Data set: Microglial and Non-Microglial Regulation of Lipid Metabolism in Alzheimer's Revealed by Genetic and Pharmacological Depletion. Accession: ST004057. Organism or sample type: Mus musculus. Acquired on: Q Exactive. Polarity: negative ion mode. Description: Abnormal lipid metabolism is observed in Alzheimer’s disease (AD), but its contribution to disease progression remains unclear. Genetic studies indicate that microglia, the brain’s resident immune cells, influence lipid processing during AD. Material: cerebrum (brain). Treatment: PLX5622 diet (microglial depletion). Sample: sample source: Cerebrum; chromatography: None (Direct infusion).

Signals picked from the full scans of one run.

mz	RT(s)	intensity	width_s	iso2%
956.921	163	1.6e4	7	-
571.349	163	1.6e4	3	-
976.421	163	1.6e4	3	-
683.499	163	1.6e4	3	-
596.469	163	1.6e4	4	-
782.432	163	1.5e4	4	-
584.474	163	1.5e4	3	-
724.941	163	1.5e4	4	-
749.491	168	1.1e5	3	-
724.484	168	1.0e5	3	-
761.994	168	1.0e5	6	-
629.373	168	1.0e5	3	-
750.498	168	1.0e5	3	-
742.937	168	9.0e4	2	-
827.456	168	7.0e4	3	-
775.546	168	6.3e4	6	-
887.476	168	5.1e4	3	-
574.313	168	5.0e4	3	-
975.919	168	4.1e4	3	-
564.534	168	3.1e4	3	-
695.463	168	3.0e4	6	-
943.538	168	2.6e4	3	-
568.537	168	2.4e4	6	-
566.522	168	2.3e4	6	-
801.403	168	2.2e4	3	-
623.466	168	2.1e4	3	-
974.916	168	2.0e4	3	-
584.475	168	1.5e4	8	-
557.309	168	1.5e4	7	-
724.939	168	1.5e4	3	-
878.601	170	1.2e5	4	-
816.574	170	1.2e5	4	-
863.563	170	1.1e5	4	15
906.632	170	1.1e5	4	-
736.484	170	1.1e5	4	-
824.543	170	1.1e5	4	-
881.516	170	1.0e5	4	-
774.542	170	1.0e5	4	-
909.547	170	1.0e5	3	19
746.511	170	9.8e4	5	-
723.494	170	9.8e4	3	53
808.512	170	9.4e4	4	-
814.559	170	7.4e4	4	-
663.422	170	6.6e4	4	-
750.543	170	6.3e4	4	-
794.545	170	6.1e4	4	26
718.464	170	5.9e4	4	-
973.781	170	5.8e4	2	-
875.927	170	5.8e4	6	-
763.509	170	5.7e4	4	-
886.603	170	5.5e4	4	-
726.542	170	5.5e4	4	-
650.402	170	5.3e4	4	-
820.511	170	5.2e4	4	-
699.495	170	5.1e4	6	-
804.516	170	4.5e4	4	-
941.803	170	4.3e4	4	-
764.522	170	4.2e4	4	-
587.345	170	3.9e4	4	-
659.548	170	3.8e4	4	-
709.369	170	3.6e4	4	-
665.438	170	3.6e4	4	-
557.334	170	3.0e4	6	-
844.605	170	2.9e4	2	-
830.591	170	2.7e4	3	-
555.440	170	2.6e4	3	-
716.521	170	2.6e4	3	-
700.525	170	2.5e4	2	-
907.531	170	2.4e4	4	-
647.464	170	2.3e4	2	-
876.586	170	2.3e4	5	-
936.935	170	2.2e4	4	-
975.780	170	2.1e4	4	-
685.515	170	2.1e4	3	-
808.569	170	2.1e4	10	-
870.620	170	2.1e4	5	-
874.929	170	2.1e4	5	-
784.513	170	1.9e4	3	-
965.849	170	1.9e4	6	-
600.511	170	1.8e4	3	-
800.543	170	1.8e4	3	-
804.575	170	1.8e4	6	-
860.543	170	1.7e4	5	-
621.450	170	1.7e4	6	-
819.517	170	1.6e4	3	-
772.526	171	5.1e4	3	-
782.496	171	3.2e4	3	-
632.328	171	2.8e4	3	-
611.094	171	2.8e4	3	-
790.937	171	1.8e4	3	-
658.380	171	1.1e5	3	-
761.492	171	1.1e5	3	-
609.948	171	1.1e5	3	-
642.944	171	1.0e5	3	-
749.993	171	9.9e4	3	-
806.496	171	8.7e4	4	-
735.476	171	7.9e4	3	-
742.938	171	7.8e4	4	-
992.922	171	7.4e4	3	-
724.986	171	7.4e4	3	-
725.936	171	7.2e4	3	-
756.380	171	7.1e4	3	-
806.546	171	6.7e4	3	72
748.986	171	6.6e4	3	-
773.531	171	6.6e4	4	-
659.945	171	6.6e4	3	-
825.931	171	6.5e4	3	-
720.858	171	6.4e4	3	-
797.531	171	6.2e4	3	-
769.501	171	6.2e4	3	-
918.832	171	6.1e4	3	-
567.534	171	5.9e4	6	-
862.605	171	5.7e4	3	-
926.931	171	5.6e4	3	-
775.933	171	5.5e4	3	-
675.939	171	5.5e4	3	-
832.547	171	5.4e4	3	-
747.477	171	5.4e4	3	-
772.485	171	5.4e4	2	-
739.506	171	5.3e4	3	-
792.934	171	5.3e4	3	-
948.839	171	5.1e4	3	-
982.841	171	5.1e4	3	-
760.485	171	5.1e4	3	-
958.919	171	5.1e4	3	-
938.831	171	5.1e4	3	-
908.922	171	5.0e4	3	-
617.355	171	4.9e4	3	-
673.393	171	4.9e4	3	31
709.942	171	4.8e4	3	-
723.477	171	4.8e4	3	-
576.952	171	4.6e4	3	-
892.927	171	4.6e4	3	-
592.456	171	4.5e4	3	-
860.590	171	4.5e4	3	-
575.945	171	4.4e4	3	-
784.986	171	4.3e4	6	-
808.929	171	4.3e4	3	-
861.547	171	4.1e4	3	-
565.518	171	4.0e4	3	-
842.588	171	4.0e4	3	-
855.499	171	4.0e4	3	-
752.847	171	4.0e4	3	-
858.926	171	3.9e4	3	-
751.504	171	3.8e4	3	-
713.492	171	3.8e4	3	-
784.547	171	3.4e4	3	-
758.931	171	3.4e4	3	-
942.924	171	3.4e4	3	-
854.495	171	3.3e4	4	-
759.938	171	3.3e4	3	-
641.946	171	3.3e4	4	-
643.445	171	3.2e4	5	-
892.616	171	3.2e4	3	-
991.914	171	3.1e4	3	-
941.918	171	3.1e4	3	-
802.558	171	3.1e4	3	-
891.922	171	3.0e4	3	-
771.477	171	3.0e4	6	-
608.952	171	3.0e4	3	-
882.847	171	3.0e4	3	-
651.134	171	3.0e4	3	-
841.499	171	3.0e4	3	-
754.441	171	3.0e4	3	-
759.477	171	3.0e4	3	-
710.468	171	2.9e4	5	-
688.390	171	2.9e4	3	-
721.500	171	2.9e4	3	-
734.470	171	2.9e4	3	-
711.475	171	2.9e4	6	-
661.382	171	2.8e4	3	-
821.545	171	2.7e4	3	-
591.949	171	2.7e4	3	-
583.471	171	2.7e4	3	-
643.382	171	2.7e4	3	-
587.503	171	2.6e4	3	-
743.439	171	2.6e4	5	-
559.472	171	2.6e4	3	-
578.273	171	2.6e4	3	-
610.449	171	2.5e4	3	-
742.537	171	2.5e4	3	-
585.487	171	2.5e4	3	-
691.943	171	2.4e4	3	-
860.939	171	2.4e4	3	-
593.449	171	2.4e4	3	-
876.621	171	2.4e4	3	-
776.435	171	2.4e4	5	-
703.403	171	2.4e4	3	-
690.942	171	2.3e4	3	-
590.950	171	2.3e4	3	-
722.512	171	2.3e4	3	-
994.941	171	2.3e4	4	-
758.496	171	2.2e4	3	-
560.453	171	2.2e4	3	-
708.935	171	2.2e4	3	-
607.471	171	2.2e4	3	-
841.929	171	2.2e4	3	-
726.439	171	2.2e4	3	-
944.822	171	2.2e4	6	-
581.513	171	2.2e4	3	-
580.963	171	2.1e4	4	-
631.370	171	2.1e4	3	-
596.470	171	2.1e4	3	-
796.986	171	2.1e4	4	-
960.933	171	2.1e4	3	-
728.557	171	2.0e4	3	-
617.945	171	2.0e4	4	-
676.442	171	2.0e4	3	-
660.447	171	2.0e4	3	-
630.376	171	2.0e4	3	-
584.950	171	2.0e4	3	-
605.456	171	2.0e4	5	-
916.850	171	2.0e4	3	-
683.499	171	1.9e4	5	-
776.556	171	1.9e4	3	-
720.516	171	1.9e4	3	-
843.592	171	1.9e4	3	-
658.948	171	1.9e4	4	-
830.533	171	1.9e4	3	-
791.937	171	1.8e4	3	-
968.941	171	1.8e4	3	-
893.428	171	1.8e4	5	-
913.578	171	1.8e4	3	-
624.952	171	1.8e4	3	-
681.471	171	1.7e4	3	-
557.456	171	1.7e4	6	-
794.568	171	1.7e4	3	-
721.461	171	1.7e4	5	-
776.507	171	1.6e4	4	-
772.396	171	1.6e4	4	-
721.479	171	1.5e4	4	-
868.949	171	1.5e4	3	-
593.492	171	1.5e4	3	-
692.940	172	9.2e4	3	-
573.328	172	8.6e4	3	-
736.986	172	6.8e4	3	-
625.942	172	6.2e4	3	-
879.605	172	6.0e4	3	-
925.923	172	5.5e4	3	-
558.953	172	4.8e4	3	-
686.855	172	4.2e4	3	-
972.832	172	3.3e4	6	-
870.944	172	2.5e4	8	-
693.443	172	2.5e4	6	-
667.943	172	2.3e4	3	-
730.546	172	1.7e4	4	-
774.936	172	1.6e4	4	-
766.537	174	1.2e5	2	-
658.380	174	1.1e5	2	-
592.947	174	1.0e5	2	-
592.404	174	1.0e5	2	-
878.495	174	1.0e5	2	-
816.574	174	9.6e4	2	-
833.515	174	8.7e4	2	-
723.495	174	8.6e4	2	-
620.417	174	8.4e4	2	-
904.616	174	8.3e4	2	-
749.993	174	8.0e4	2	-
863.563	174	8.0e4	2	-
761.993	174	8.0e4	2	-
881.516	174	7.9e4	2	-
906.632	174	7.8e4	2	21
737.491	174	7.4e4	2	-
746.511	174	7.4e4	2	-
692.940	174	7.3e4	2	-
642.944	174	7.2e4	2	-
747.477	174	7.2e4	2	-
825.930	174	7.0e4	2	-
824.543	174	6.6e4	2	-
709.439	174	6.6e4	2	-
724.484	174	6.5e4	2	-
762.505	174	6.4e4	2	-
773.492	174	6.2e4	2	-
992.921	174	6.2e4	4	-
742.938	174	6.1e4	2	-
909.547	174	6.0e4	2	-
732.480	174	6.0e4	2	-
573.328	174	6.0e4	2	-
775.546	174	5.6e4	4	-
773.530	174	5.4e4	2	-
982.840	174	5.4e4	2	-
748.986	174	5.4e4	2	-
849.545	174	5.2e4	2	-
827.456	174	5.1e4	2	-
775.933	174	5.1e4	6	-
866.502	174	5.0e4	2	-
926.930	174	4.9e4	2	-
760.485	174	4.9e4	2	-
892.927	174	4.8e4	2	-
718.464	174	4.6e4	2	-
749.478	174	4.6e4	2	-
858.925	174	4.6e4	2	-
908.922	174	4.4e4	2	-
728.010	174	4.3e4	4	-
820.511	174	4.2e4	2	-
975.919	174	4.2e4	2	-
699.495	174	4.2e4	4	-
886.603	174	4.0e4	2	-
726.542	174	4.0e4	2	-
663.422	174	4.0e4	2	-
739.506	174	3.9e4	2	-
948.838	174	3.8e4	2	-
727.373	174	3.8e4	2	-
759.938	174	3.8e4	2	-
750.542	174	3.7e4	2	-
565.518	174	3.6e4	2	-
813.547	174	3.6e4	2	-
723.978	174	3.6e4	6	-
725.994	174	3.6e4	2	-
973.781	174	3.5e4	8	-
887.476	174	3.5e4	6	-
842.588	174	3.4e4	2	-
608.951	174	3.3e4	2	-
798.535	174	3.3e4	2	-
958.919	174	3.3e4	4	-
688.390	174	3.2e4	2	-
854.495	174	3.2e4	8	-
686.855	174	3.2e4	6	-
858.469	174	3.2e4	4	-
771.392	174	3.1e4	2	-
764.523	174	3.1e4	2	-
583.471	174	3.0e4	2	-
784.986	174	3.0e4	7	-
632.328	174	2.9e4	2	-
861.547	174	2.9e4	2	-
575.466	174	2.9e4	3	-
844.606	174	2.8e4	2	-
712.484	174	2.8e4	5	-
607.471	174	2.8e4	4	-
610.449	174	2.8e4	2	-
741.382	174	2.6e4	8	-
876.622	174	2.6e4	6	-
626.949	174	2.6e4	7	-
722.468	174	2.5e4	6	-
749.531	174	2.5e4	2	-
941.920	174	2.5e4	2	-
710.970	174	2.5e4	3	-
754.441	174	2.4e4	2	-
757.384	174	2.4e4	2	-
941.803	174	2.4e4	8	-
795.549	174	2.3e4	8	-
796.484	174	2.2e4	3	-
943.538	174	2.2e4	4	-
960.932	174	2.2e4	2	-
564.534	174	2.2e4	2	-
703.516	174	2.1e4	3	-
853.844	174	2.1e4	2	-
913.579	174	2.0e4	3	-
876.428	174	2.0e4	3	-
856.507	174	2.0e4	6	-
992.416	174	2.0e4	2	-
892.616	174	2.0e4	2	-
734.970	174	2.0e4	7	-
624.953	174	1.9e4	6	-
758.496	174	1.9e4	2	-
568.438	174	1.9e4	8	-
821.854	174	1.9e4	4	-
711.978	174	1.8e4	2	-
756.935	174	1.8e4	7	-
601.361	174	1.7e4	4	-
600.511	174	1.7e4	6	-
557.456	174	1.7e4	2	-
721.336	174	1.7e4	10	-
778.573	174	1.7e4	8	-
581.456	174	1.6e4	2	-
824.934	174	1.6e4	7	-
754.573	174	1.5e4	3	-
591.461	174	1.5e4	3	-
791.934	174	1.5e4	2	-
785.551	174	1.5e4	4	-
600.945	174	1.5e4	4	-
936.936	175	2.2e4	7	-
774.543	176	6.7e4	6	-
925.923	176	3.9e4	4	-
710.468	176	2.9e4	7	-
991.915	176	2.4e4	6	-
659.549	176	2.4e4	6	-
643.446	176	2.0e4	7	-
722.971	176	1.8e4	4	-
726.370	176	1.2e5	2	-
761.514	176	1.0e5	2	-
675.939	176	9.7e4	2	-
865.500	176	9.1e4	2	-
848.542	176	9.0e4	2	-
749.492	176	8.5e4	4	-
878.601	176	8.5e4	2	-
720.857	176	7.7e4	2	-
738.500	176	7.4e4	4	-
724.986	176	7.3e4	3	-
681.441	176	7.2e4	2	-
674.483	176	7.1e4	2	-
760.986	176	6.4e4	4	-
756.380	176	6.4e4	2	-
725.936	176	6.1e4	2	-
576.952	176	6.0e4	3	-
791.538	176	6.0e4	2	-
808.511	176	5.9e4	2	-
806.496	176	5.8e4	2	-
709.941	176	5.8e4	2	-
659.945	176	5.7e4	2	-
